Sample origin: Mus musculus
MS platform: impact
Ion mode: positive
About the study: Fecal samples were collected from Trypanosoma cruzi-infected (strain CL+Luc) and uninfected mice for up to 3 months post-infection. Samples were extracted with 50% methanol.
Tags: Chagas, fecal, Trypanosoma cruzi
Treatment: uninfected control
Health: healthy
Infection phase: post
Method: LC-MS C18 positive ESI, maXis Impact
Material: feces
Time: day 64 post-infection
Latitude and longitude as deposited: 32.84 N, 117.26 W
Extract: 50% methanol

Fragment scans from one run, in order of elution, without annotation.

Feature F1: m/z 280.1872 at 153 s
big peaks [over 50%]: 187.147 / 147.117 / 130.091 / 84.086 | mid-size peaks [10 to 50%]: 248.163 / 171.116 / 143.124 / 142.127 / 136.078 / 129.107 / 110.076 / 101.076 / 86.103 / 84.050 / 74.066 / 70.072 | small peaks [up to 10%]: 230.149 / 195.115

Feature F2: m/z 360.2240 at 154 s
big peaks [over 50%]: 143.123 / 140.075 / 129.107 / 86.102 / 72.087 | mid-size peaks [10 to 50%]: 261.148 / 244.166 / 197.132 / 185.169 / 148.064 / 147.117 / 132.106 / 130.089 / 120.086 / 119.085 / 101.077 / 84.086 / 74.065

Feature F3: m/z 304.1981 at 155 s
big peaks [over 50%]: 145.101 / 132.107 / 100.080 / 86.102 | mid-size peaks [10 to 50%]: 233.154 / 203.143 / 187.147 / 173.096 / 136.080 / 130.091 / 129.107 / 127.090 / 110.073 / 102.096 / 101.077 / 84.086 / 74.066 / 72.087

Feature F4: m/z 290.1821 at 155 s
big peaks [over 50%]: 143.122 / 132.107 / 86.102 | mid-size peaks [10 to 50%]: 189.126 / 162.060 / 159.082 / 131.086 / 130.091 / 120.085 / 113.075 / 110.076 / 84.086 / 84.050 / 74.066 / 72.087 | small peaks [up to 10%]: 147.118 / 144.125 / 129.107

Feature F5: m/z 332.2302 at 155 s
big peaks [over 50%]: 86.102 | mid-size peaks [10 to 50%]: 199.185 / 187.111 / 185.170 / 173.096 / 155.086 / 147.117 / 136.080 / 132.106 / 130.091 / 129.108 / 110.075 / 102.060 / 84.086 / 84.050 / 72.086 | small peaks [up to 10%]: 201.127 / 197.132

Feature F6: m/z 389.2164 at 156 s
big peaks [over 50%]: 212.106 / 195.081 / 167.085 / 129.071 / 84.051 | mid-size peaks [10 to 50%]: 371.193 / 244.170 / 243.138 / 241.086 / 240.101 / 230.117 / 213.090 / 197.132 / 147.081 / 132.107 / 102.060 / 86.102 / 83.066

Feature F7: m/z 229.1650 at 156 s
big peaks [over 50%]: 116.075 / 86.102 | mid-size peaks [10 to 50%]: 130.090 / 84.086 / 72.087 / 70.071 | small peaks [up to 10%]: 187.150 / 147.117 / 136.080 / 132.108 / 129.107 / 123.049 / 120.085 / 117.078 / 110.076 / 87.105 / 71.075 / 69.076

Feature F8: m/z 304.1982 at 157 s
big peaks [over 50%]: 145.102 / 132.107 / 100.081 | mid-size peaks [10 to 50%]: 233.153 / 203.143 / 173.097 / 156.082 / 146.086 / 127.091 / 110.075 / 101.077 / 86.102 / 84.086 / 74.066 | small peaks [up to 10%]: 197.133 / 187.148 / 129.107 / 84.051

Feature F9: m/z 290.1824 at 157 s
big peaks [over 50%]: 143.123 / 132.106 / 86.102 | mid-size peaks [10 to 50%]: 189.128 / 159.081 / 147.118 / 131.086 / 130.090 / 129.107 / 120.086 / 110.075 / 84.087 / 84.050 / 74.066 | small peaks [up to 10%]: 133.108 / 113.076 / 72.085 / 70.072

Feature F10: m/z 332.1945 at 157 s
big peaks [over 50%]: 173.096 / 155.086 / 132.107 / 130.091 / 102.060 / 86.102 | mid-size peaks [10 to 50%]: 243.137 / 233.153 / 201.091 / 197.133 / 187.112 / 175.112 / 157.101 / 120.086 / 112.081 / 110.074 / 84.050 / 74.066

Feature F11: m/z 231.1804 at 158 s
big peaks [over 50%]: 116.075 / 72.087 | mid-size peaks [10 to 50%]: 86.102 / 70.071 | small peaks [up to 10%]: 187.148 / 185.076 / 132.106 / 130.091 / 129.107 / 120.086 / 117.079 / 110.076 / 87.106 / 84.087 / 83.066 / 73.090 / 71.075 / 69.076

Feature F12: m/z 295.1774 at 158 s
big peaks [over 50%]: 86.102 | mid-size peaks [10 to 50%]: 182.086 / 165.059 / 147.117 / 137.065 / 136.080 / 130.091 / 129.107 / 123.049 / 120.086 / 84.086 | small peaks [up to 10%]: 201.127 / 187.112 / 119.053 / 110.076 / 87.105 / 72.088 / 69.076

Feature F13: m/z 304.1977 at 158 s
big peaks [over 50%]: 145.102 / 100.081 / 86.102 | mid-size peaks [10 to 50%]: 264.208 / 221.169 / 146.085 / 137.113 / 136.079 / 132.106 / 130.090 / 129.107 / 125.064 / 110.075 / 101.076 / 85.034 / 84.087 / 84.051 / 74.066

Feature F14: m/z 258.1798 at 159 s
big peaks [over 50%]: 183.116 / 175.123 / 86.102 | mid-size peaks [10 to 50%]: 182.134 / 170.064 / 158.097 / 155.123 / 147.117 / 138.096 / 130.097 / 127.091 / 120.085 / 116.075 / 110.076 / 84.086 / 84.050 / 72.087 / 70.072

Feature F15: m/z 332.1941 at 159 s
big peaks [over 50%]: 173.096 / 130.091 / 102.060 | mid-size peaks [10 to 50%]: 243.137 / 233.154 / 197.132 / 187.148 / 175.112 / 157.102 / 155.086 / 132.107 / 112.080 / 86.102 / 84.050 / 74.066 | small peaks [up to 10%]: 272.164 / 215.143 / 201.091

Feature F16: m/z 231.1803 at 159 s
big peaks [over 50%]: 116.075 / 72.087 | mid-size peaks [10 to 50%]: 86.102 / 70.071 | small peaks [up to 10%]: 156.081 / 141.108 / 132.106 / 130.091 / 117.079 / 110.076 / 87.104 / 84.086 / 73.090 / 71.076

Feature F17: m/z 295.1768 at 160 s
big peaks [over 50%]: 86.102 | mid-size peaks [10 to 50%]: 182.085 / 165.058 / 147.117 / 136.080 / 130.090 / 123.049 / 120.085 / 84.086 | small peaks [up to 10%]: 187.111 / 156.081 / 147.048 / 129.106 / 119.054 / 110.076 / 87.105 / 72.086 / 69.076

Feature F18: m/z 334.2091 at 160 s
big peaks [over 50%]: 130.091 | mid-size peaks [10 to 50%]: 233.152 / 197.133 / 187.148 / 175.112 / 173.096 / 157.102 / 132.106 / 112.081 / 102.060 / 86.102 / 84.050 / 74.066 | small peaks [up to 10%]: 272.163 / 243.137 / 203.106 / 155.085 / 131.093

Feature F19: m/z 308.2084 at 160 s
big peaks [over 50%]: 264.210 / 137.112 | mid-size peaks [10 to 50%]: 266.189 / 262.195 / 221.168 / 220.184 | small peaks [up to 10%]: 267.192 / 265.213 / 246.200 / 222.199 / 222.171 / 205.174 / 150.063 / 138.115 / 130.090 / 110.076 / 86.102 / 84.086

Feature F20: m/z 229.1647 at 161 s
big peaks [over 50%]: 116.075 | mid-size peaks [10 to 50%]: 86.102 / 72.087 / 70.071 | small peaks [up to 10%]: 149.063 / 141.106 / 132.107 / 130.090 / 123.049 / 121.069 / 117.077 / 113.112 / 110.075 / 98.064 / 87.104 / 85.046 / 84.085 / 71.075

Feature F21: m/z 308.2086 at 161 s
big peaks [over 50%]: 264.210 / 137.112 | mid-size peaks [10 to 50%]: 266.189 / 262.195 / 221.168 / 220.185 | small peaks [up to 10%]: 267.194 / 265.215 / 246.200 / 222.199 / 222.173 / 205.174 / 138.115 / 130.090 / 129.107 / 110.076 / 86.102 / 84.086

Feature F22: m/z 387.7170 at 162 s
big peaks [over 50%]: 244.169 | mid-size peaks [10 to 50%]: 331.202 / 245.171 / 239.106 / 226.159 / 201.128 / 197.133 / 167.087 / 159.081 / 157.102 / 147.117 / 132.107 / 130.090 / 129.107 / 102.061 / 86.102 / 84.086 / 70.072

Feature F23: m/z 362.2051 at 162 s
big peaks [over 50%]: 203.107 / 140.075 | mid-size peaks [10 to 50%]: 243.138 / 231.101 / 197.133 / 185.095 / 168.069 / 159.081 / 158.086 / 132.106 / 102.060 / 101.075 / 86.102 / 84.049 / 74.066 | small peaks [up to 10%]: 141.071 / 120.085 / 110.077

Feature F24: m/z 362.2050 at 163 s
big peaks [over 50%]: 203.106 / 140.075 | mid-size peaks [10 to 50%]: 243.137 / 231.102 / 197.132 / 185.096 / 168.070 / 159.081 / 158.087 / 141.072 / 132.107 / 102.060 / 101.075 / 86.102 / 84.050 / 74.066 | small peaks [up to 10%]: 129.106 / 110.076

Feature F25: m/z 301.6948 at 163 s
big peaks [over 50%]: 175.124 / 110.076 / 86.102 / 84.086 | mid-size peaks [10 to 50%]: 286.155 / 229.158 / 201.130 / 173.132 / 158.096 / 147.117 / 136.070 / 130.091 / 129.107 / 120.085 / 116.075 / 84.050 / 72.087 / 70.071

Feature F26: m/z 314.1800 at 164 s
big peaks [over 50%]: 156.081 / 110.076 | mid-size peaks [10 to 50%]: 267.112 / 249.102 / 221.106 / 220.121 / 217.141 / 172.119 / 147.117 / 136.080 / 130.092 / 129.107 / 104.057 / 86.102 / 84.086 / 84.050 / 72.088 / 70.071

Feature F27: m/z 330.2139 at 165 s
big peaks [over 50%]: 217.122 / 110.076 / 86.102 | mid-size peaks [10 to 50%]: 282.184 / 229.158 / 198.079 / 187.112 / 173.096 / 152.074 / 134.065 / 132.105 / 130.091 / 129.106 / 120.086 / 116.076 / 84.086 / 72.087 / 70.071

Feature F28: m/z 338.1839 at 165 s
big peaks [over 50%]: 136.080 / 120.085 | mid-size peaks [10 to 50%]: 239.107 / 193.101 / 182.085 / 169.138 / 165.059 / 156.079 / 147.116 / 130.090 / 129.107 / 113.076 / 110.075 / 86.102 / 84.085 / 84.051 / 72.087 / 70.072

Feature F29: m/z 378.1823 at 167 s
big peaks [over 50%]: 201.127 / 150.062 / 120.085 | mid-size peaks [10 to 50%]: 261.093 / 229.124 / 213.091 / 189.091 / 167.085 / 166.090 / 147.117 / 136.079 / 129.107 / 110.075 / 102.060 / 86.101 / 84.085 / 84.050 / 72.086

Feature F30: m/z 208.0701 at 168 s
big peaks [over 50%]: 162.059 | mid-size peaks [10 to 50%]: 144.049 / 134.064 / 116.054 | small peaks [up to 10%]: 163.062 / 148.044 / 145.052 / 135.068 / 106.070 / 92.055 / 89.044

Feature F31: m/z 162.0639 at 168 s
big peaks [over 50%]: 144.049 / 116.054 | mid-size peaks [10 to 50%]: 134.064 / 107.054 / 89.044 | small peaks [up to 10%]: 154.044 / 145.053 / 135.068 / 133.056 / 126.038 / 119.053 / 117.059 / 106.070 / 105.049 / 95.054 / 91.059 / 79.060 / 77.045

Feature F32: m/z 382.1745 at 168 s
big peaks [over 50%]: 189.091 / 166.091 / 120.086 | mid-size peaks [10 to 50%]: 283.131 / 237.126 / 182.085 / 173.133 / 171.080 / 167.093 / 165.058 / 154.054 / 144.070 / 136.080 / 129.073 / 128.112 / 126.059 / 102.060 / 72.087

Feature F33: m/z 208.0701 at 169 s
big peaks [over 50%]: 162.059 | mid-size peaks [10 to 50%]: 144.049 / 134.064 / 116.054 | small peaks [up to 10%]: 163.062 / 148.044 / 145.053 / 135.068 / 117.059 / 107.054 / 106.070 / 92.055 / 89.044

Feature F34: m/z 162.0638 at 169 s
big peaks [over 50%]: 144.049 / 116.054 | mid-size peaks [10 to 50%]: 134.064 / 107.054 / 89.044 | small peaks [up to 10%]: 154.044 / 145.053 / 135.067 / 133.057 / 126.038 / 117.060 / 106.070 / 105.050 / 95.054 / 91.060 / 90.043 / 79.059 / 63.030

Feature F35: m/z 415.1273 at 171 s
big peaks [over 50%]: 162.059 | mid-size peaks [10 to 50%]: 208.064 / 190.054 / 163.062 | small peaks [up to 10%]: 209.067 / 191.057 / 144.049

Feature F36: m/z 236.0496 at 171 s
big peaks [over 50%]: 162.059 | mid-size peaks [10 to 50%]: 220.032 / 163.064 / 144.049 / 134.065 / 130.090 / 120.086 / 116.054 | small peaks [up to 10%]: 210.047 / 208.011 / 192.035 / 148.042 / 146.066 / 129.108 / 110.075 / 89.043 / 86.101 / 84.086

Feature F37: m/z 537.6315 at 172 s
big peaks [over 50%]: 453.062 / 162.059 | mid-size peaks [10 to 50%]: 471.072 / 454.065 / 282.031 / 264.021 / 208.064 / 190.054 / 163.062 | small peaks [up to 10%]: 472.076 / 330.206 / 300.041 / 283.034 / 246.010 / 236.043 / 229.159 / 209.067 / 191.056

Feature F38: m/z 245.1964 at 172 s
big peaks [over 50%]: 162.059 / 86.102 | mid-size peaks [10 to 50%]: 238.041 / 228.057 / 220.033 / 210.046 / 192.038 / 144.049 | small peaks [up to 10%]: 236.026 / 202.021 / 163.065 / 136.079 / 134.064 / 132.105 / 130.091 / 116.054 / 84.086 / 69.076

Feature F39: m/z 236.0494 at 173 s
big peaks [over 50%]: 162.059 | mid-size peaks [10 to 50%]: 163.062 / 144.048 / 134.066 / 130.090 / 116.054 / 110.077 / 86.102 / 84.087 | small peaks [up to 10%]: 220.032 / 210.047 / 208.009 / 192.036 / 147.118 / 146.065 / 133.057 / 120.085 / 70.070

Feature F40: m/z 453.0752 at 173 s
big peaks [over 50%]: 245.190 / 86.102 | mid-size peaks [10 to 50%]: 282.033 / 246.192 / 162.059 / 136.080 / 120.086 | small peaks [up to 10%]: 264.021 / 249.129 / 245.115 / 208.064 / 190.055 / 173.133 / 166.090 / 150.062 / 132.107 / 129.107 / 110.077

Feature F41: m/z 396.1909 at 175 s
big peaks [over 50%]: 203.107 / 140.075 / 120.086 | mid-size peaks [10 to 50%]: 277.123 / 231.107 / 187.113 / 185.095 / 168.069 / 166.090 / 159.081 / 158.085 / 147.117 / 136.080 / 110.076 / 102.060 / 101.075 / 86.101 / 84.049

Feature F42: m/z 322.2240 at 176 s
big peaks [over 50%]: 278.226 / 151.127 | mid-size peaks [10 to 50%]: 303.130 / 280.205 / 279.229 / 278.136 / 276.210 / 235.183 / 234.200 / 156.082 / 129.107 / 110.077 / 86.103 / 84.086 | small peaks [up to 10%]: 281.211 / 280.171 / 172.119 / 120.085

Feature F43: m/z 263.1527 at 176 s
big peaks [over 50%]: 120.086 | mid-size peaks [10 to 50%]: 177.059 / 145.033 / 116.076 / 103.059 | small peaks [up to 10%]: 221.058 / 170.065 / 166.090 / 149.064 / 121.088 / 117.037 / 110.075 / 104.059 / 91.059 / 86.102 / 84.085 / 72.088 / 70.071

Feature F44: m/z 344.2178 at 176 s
big peaks [over 50%]: 110.076 / 86.102 | mid-size peaks [10 to 50%]: 324.134 / 306.124 / 221.105 / 155.123 / 147.118 / 141.107 / 136.082 / 130.091 / 129.107 / 84.086 / 72.087 / 70.071 | small peaks [up to 10%]: 267.111 / 201.128 / 173.133 / 127.090

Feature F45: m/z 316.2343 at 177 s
big peaks [over 50%]: 277.133 | mid-size peaks [10 to 50%]: 302.129 / 284.119 / 259.122 / 231.081 / 173.133 / 171.154 / 110.076 / 86.102 / 72.087 | small peaks [up to 10%]: 278.137 / 233.144 / 187.148 / 170.064 / 159.096 / 150.059 / 147.117 / 130.091

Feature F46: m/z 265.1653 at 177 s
big peaks [over 50%]: 120.086 | mid-size peaks [10 to 50%]: 166.090 / 116.075 / 72.087 | small peaks [up to 10%]: 247.074 / 221.060 / 219.083 / 203.049 / 177.065 / 175.092 / 145.032 / 121.089 / 110.075 / 104.061 / 103.059 / 91.060 / 86.103 / 70.071

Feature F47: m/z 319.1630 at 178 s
big peaks [over 50%]: 277.133 | mid-size peaks [10 to 50%]: 302.129 / 284.118 / 278.135 / 259.123 / 233.143 / 231.080 | small peaks [up to 10%]: 303.131 / 260.125 / 230.097 / 173.133 / 156.081 / 151.066 / 150.059 / 140.086 / 132.048 / 110.076 / 86.102

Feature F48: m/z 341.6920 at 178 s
big peaks [over 50%]: 110.076 | mid-size peaks [10 to 50%]: 324.131 / 306.123 / 162.060 / 86.102 | small peaks [up to 10%]: 294.186 / 267.112 / 253.098 / 252.111 / 249.103 / 221.105 / 207.092 / 159.082 / 156.081 / 111.078 / 102.060 / 84.086 / 70.071

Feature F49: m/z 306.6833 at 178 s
big peaks [over 50%]: 110.075 / 86.102 / 84.086 | mid-size peaks [10 to 50%]: 267.110 / 264.210 / 249.101 / 221.171 / 221.107 / 201.125 / 176.087 / 175.124 / 156.080 / 147.118 / 146.064 / 130.092 / 129.106 / 120.085 / 70.071

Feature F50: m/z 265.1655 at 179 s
big peaks [over 50%]: 120.085 | mid-size peaks [10 to 50%]: 116.075 / 72.087 | small peaks [up to 10%]: 247.072 / 221.058 / 177.065 / 167.093 / 166.090 / 149.063 / 131.053 / 121.089 / 110.076 / 107.054 / 103.059 / 91.059 / 86.102 / 73.090 / 70.071

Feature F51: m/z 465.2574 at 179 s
big peaks [over 50%]: 305.185 / 227.106 / 204.139 / 197.132 / 169.138 / 130.091 / 129.107 / 104.058 | mid-size peaks [10 to 50%]: 399.726 / 328.156 / 268.169 / 199.111 / 147.117 / 120.085 / 110.075 / 100.080 / 86.101 / 70.071

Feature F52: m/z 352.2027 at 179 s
big peaks [over 50%]: 143.122 / 136.080 / 86.102 | mid-size peaks [10 to 50%]: 239.105 / 215.142 / 201.127 / 187.148 / 182.085 / 175.126 / 173.133 / 165.059 / 147.118 / 129.106 / 123.049 / 120.086 / 110.076 / 84.087 / 70.071

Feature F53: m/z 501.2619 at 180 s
big peaks [over 50%]: 263.142 / 239.118 / 211.123 / 166.102 / 110.076 | mid-size peaks [10 to 50%]: 483.236 / 240.121 / 212.124 / 195.091 / 194.095 / 193.112 / 187.113 / 185.133 / 181.100 / 167.098 / 136.080 / 129.107 / 86.102

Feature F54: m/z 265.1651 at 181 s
big peaks [over 50%]: 120.086 | mid-size peaks [10 to 50%]: 116.075 / 103.059 | small peaks [up to 10%]: 177.059 / 172.113 / 166.090 / 130.091 / 130.071 / 121.089 / 117.079 / 110.076 / 104.063 / 93.073 / 91.058 / 86.101 / 84.086 / 72.087 / 70.071

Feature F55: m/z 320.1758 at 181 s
big peaks [over 50%]: 159.117 | mid-size peaks [10 to 50%]: 277.132 / 150.062 / 143.122 / 114.096 / 110.075 / 86.102 / 72.086 | small peaks [up to 10%]: 173.134 / 160.122 / 156.081 / 136.079 / 133.037 / 130.091 / 129.106 / 120.085 / 104.058 / 84.087

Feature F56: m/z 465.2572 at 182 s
big peaks [over 50%]: 215.142 / 129.107 / 110.076 / 86.102 | mid-size peaks [10 to 50%]: 203.106 / 201.127 / 187.148 / 187.114 / 173.096 / 171.119 / 156.081 / 150.063 / 147.117 / 136.081 / 130.092 / 120.085 / 104.058 / 102.061

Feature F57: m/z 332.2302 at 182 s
big peaks [over 50%]: 173.133 | mid-size peaks [10 to 50%]: 132.049 / 128.112 / 101.076 / 72.087 | small peaks [up to 10%]: 330.122 / 244.112 / 201.126 / 187.148 / 174.136 / 155.122 / 150.063 / 129.108 / 120.085 / 110.101 / 105.062 / 86.102 / 74.066

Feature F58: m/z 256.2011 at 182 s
big peaks [over 50%]: 238.184 / 220.173 | mid-size peaks [10 to 50%]: 239.187 | small peaks [up to 10%]: 225.058 / 221.178 / 218.156 / 192.179 / 124.116 / 122.101 / 120.086 / 110.102 / 110.075 / 109.092 / 108.086 / 96.086 / 94.070 / 93.074 / 84.086

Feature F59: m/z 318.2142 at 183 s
big peaks [over 50%]: 159.117 | mid-size peaks [10 to 50%]: 173.132 / 123.122 / 114.096 / 110.076 / 102.096 / 86.101 / 84.086 / 72.086 | small peaks [up to 10%]: 316.214 / 277.133 / 160.120 / 150.062 / 147.117 / 130.091 / 129.106 / 128.112 / 120.086

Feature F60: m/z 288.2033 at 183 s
big peaks [over 50%]: 129.107 | mid-size peaks [10 to 50%]: 143.122 / 86.102 / 72.087 | small peaks [up to 10%]: 231.172 / 157.101 / 144.123 / 136.081 / 132.107 / 130.110 / 130.091 / 120.085 / 116.077 / 110.076 / 107.054 / 87.105 / 84.087 / 73.090

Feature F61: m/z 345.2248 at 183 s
big peaks [over 50%]: 330.122 / 187.112 / 186.127 / 132.049 / 86.102 | mid-size peaks [10 to 50%]: 244.109 / 198.080 / 169.100 / 152.075 / 147.117 / 142.090 / 141.107 / 132.107 / 130.093 / 129.107 / 127.091 / 110.076 / 72.087

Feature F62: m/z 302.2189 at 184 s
big peaks [over 50%]: 143.122 | mid-size peaks [10 to 50%]: 195.095 / 157.137 / 110.076 / 86.102 / 72.087 | small peaks [up to 10%]: 285.126 / 231.174 / 189.127 / 171.116 / 147.118 / 144.126 / 132.106 / 130.091 / 129.107 / 120.086 / 118.091 / 84.086

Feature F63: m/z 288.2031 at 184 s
big peaks [over 50%]: 129.107 | mid-size peaks [10 to 50%]: 143.123 / 132.106 / 120.087 / 86.102 / 72.087 | small peaks [up to 10%]: 216.106 / 189.129 / 171.113 / 170.100 / 166.057 / 159.098 / 157.103 / 156.084 / 130.110 / 130.092 / 110.077 / 84.087

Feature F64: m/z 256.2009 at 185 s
big peaks [over 50%]: 238.184 / 220.174 | mid-size peaks [10 to 50%]: 239.189 / 120.086 / 110.075 / 84.087 | small peaks [up to 10%]: 225.058 / 221.177 / 175.128 / 130.090 / 129.108 / 122.102 / 108.086 / 103.061 / 96.086 / 86.100 / 81.076 / 70.072

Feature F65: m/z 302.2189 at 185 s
big peaks [over 50%]: 157.138 / 143.122 / 132.106 / 86.102 / 72.087 | mid-size peaks [10 to 50%]: 203.143 / 171.118 / 136.081 / 129.107 / 120.086 / 110.075 / 84.086 | small peaks [up to 10%]: 195.096 / 175.120 / 156.080 / 137.065 / 130.091 / 70.071

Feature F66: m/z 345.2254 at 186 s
big peaks [over 50%]: 187.111 | mid-size peaks [10 to 50%]: 246.147 / 229.122 / 212.096 / 201.127 / 200.143 / 197.095 / 183.116 / 169.101 / 166.091 / 142.090 / 141.107 / 132.108 / 129.107 / 127.091 / 110.075 / 86.102 / 72.087

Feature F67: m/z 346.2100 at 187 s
big peaks [over 50%]: 201.127 / 187.111 / 86.102 | mid-size peaks [10 to 50%]: 247.132 / 229.123 / 212.096 / 183.118 / 169.102 / 166.091 / 156.106 / 147.117 / 142.091 / 141.107 / 132.106 / 130.092 / 127.091 / 120.085 / 72.087

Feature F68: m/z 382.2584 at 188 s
big peaks [over 50%]: 146.064 / 110.076 | mid-size peaks [10 to 50%]: 251.154 / 223.159 / 192.069 / 178.138 / 86.102 | small peaks [up to 10%]: 224.161 / 206.131 / 173.133 / 147.117 / 147.068 / 138.070 / 136.080 / 129.107 / 120.085 / 111.079 / 84.087

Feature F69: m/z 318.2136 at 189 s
big peaks [over 50%]: 219.138 / 173.132 / 132.106 / 86.102 / 72.086 | mid-size peaks [10 to 50%]: 266.036 / 201.126 / 187.112 / 159.117 / 147.117 / 136.079 / 130.090 / 129.105 / 120.086 / 113.075 / 110.075 / 84.086 | small peaks [up to 10%]: 155.123

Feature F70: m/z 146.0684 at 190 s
big peaks [over 50%]: 128.054 | mid-size peaks [10 to 50%]: 129.051 / 117.062 / 91.059 | small peaks [up to 10%]: 132.050 / 130.046 / 127.046 / 119.054 / 118.070 / 105.049 / 103.059 / 102.050 / 101.044 / 95.055 / 90.049 / 89.044 / 77.045 / 75.029

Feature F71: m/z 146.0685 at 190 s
big peaks [over 50%]: 128.054 | mid-size peaks [10 to 50%]: 129.051 / 117.062 / 91.059 | small peaks [up to 10%]: 130.048 / 127.047 / 119.054 / 118.069 / 105.049 / 103.059 / 102.041 / 101.043 / 95.055 / 92.063 / 77.044 / 75.028

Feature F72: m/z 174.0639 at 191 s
big peaks [over 50%]: 146.064 / 128.054 | mid-size peaks [10 to 50%]: 132.049 / 129.052 | small peaks [up to 10%]: 147.068 / 133.053 / 130.047 / 118.070 / 117.062 / 105.050 / 104.054 / 103.059 / 101.041 / 91.059

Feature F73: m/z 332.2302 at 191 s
big peaks [over 50%]: 233.153 / 173.132 / 132.106 / 128.112 / 86.102 / 72.087 | mid-size peaks [10 to 50%]: 234.156 / 215.144 / 201.127 / 187.148 / 169.137 / 138.096 / 127.090 / 74.066 | small peaks [up to 10%]: 197.132 / 185.168 / 175.093 / 120.086

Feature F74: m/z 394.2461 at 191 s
big peaks [over 50%]: 279.138 / 237.125 / 136.080 / 110.077 / 86.102 | mid-size peaks [10 to 50%]: 267.112 / 239.116 / 216.093 / 185.169 / 185.097 / 167.086 / 159.095 / 147.118 / 146.064 / 129.106 / 120.086 / 84.086 / 70.071
